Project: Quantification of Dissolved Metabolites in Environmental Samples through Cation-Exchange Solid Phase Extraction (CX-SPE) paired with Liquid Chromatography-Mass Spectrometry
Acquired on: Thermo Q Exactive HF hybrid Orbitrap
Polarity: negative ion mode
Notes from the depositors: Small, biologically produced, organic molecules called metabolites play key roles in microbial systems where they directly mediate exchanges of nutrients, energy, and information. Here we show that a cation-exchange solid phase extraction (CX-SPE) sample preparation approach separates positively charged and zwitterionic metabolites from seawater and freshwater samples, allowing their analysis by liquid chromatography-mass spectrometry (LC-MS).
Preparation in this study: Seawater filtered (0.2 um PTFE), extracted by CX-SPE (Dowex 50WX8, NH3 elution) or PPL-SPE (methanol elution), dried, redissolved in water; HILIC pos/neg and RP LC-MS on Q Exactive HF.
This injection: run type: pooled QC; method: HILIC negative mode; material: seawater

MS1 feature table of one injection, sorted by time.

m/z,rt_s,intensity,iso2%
164.046,1282,2.8e5,-
198.078,1282,2.4e5,-
216.089,1282,2.4e5,-
201.078,1282,2.3e5,-
108.039,1282,1.7e5,-
228.089,1282,1.6e5,-
93.034,1282,1.6e5,-
119.061,1282,1.4e5,-
210.079,1282,1.4e5,-
174.078,1282,1.2e5,-
92.032,1282,1.0e5,-
243.100,1282,1.0e5,-
185.047,1282,9.6e4,-
218.068,1282,9.1e4,-
244.084,1282,9.1e4,-
117.045,1282,8.9e4,-
192.078,1282,7.6e4,-
246.100,1282,6.8e4,-
131.043,1282,6.3e4,-
190.081,1282,5.4e4,-
271.096,1282,5.2e4,-
195.052,1282,5.2e4,-
195.089,1282,5.1e4,-
163.070,1282,5.0e4,-
122.054,1282,4.9e4,-
123.067,1282,4.7e4,-
221.105,1282,4.4e4,-
231.100,1282,4.1e4,-
142.062,1282,4.0e4,-
188.065,1282,3.9e4,-
108.027,1282,3.9e4,-
174.067,1283,1.8e5,-
222.915,1283,7.7e4,-
93.045,1283,7.5e4,-
95.060,1283,7.4e4,-
267.101,1283,5.4e4,-
134.054,1283,5.4e4,-
227.522,1283,4.2e4,-
100.039,1284,1.9e5,-
204.089,1284,1.1e5,-
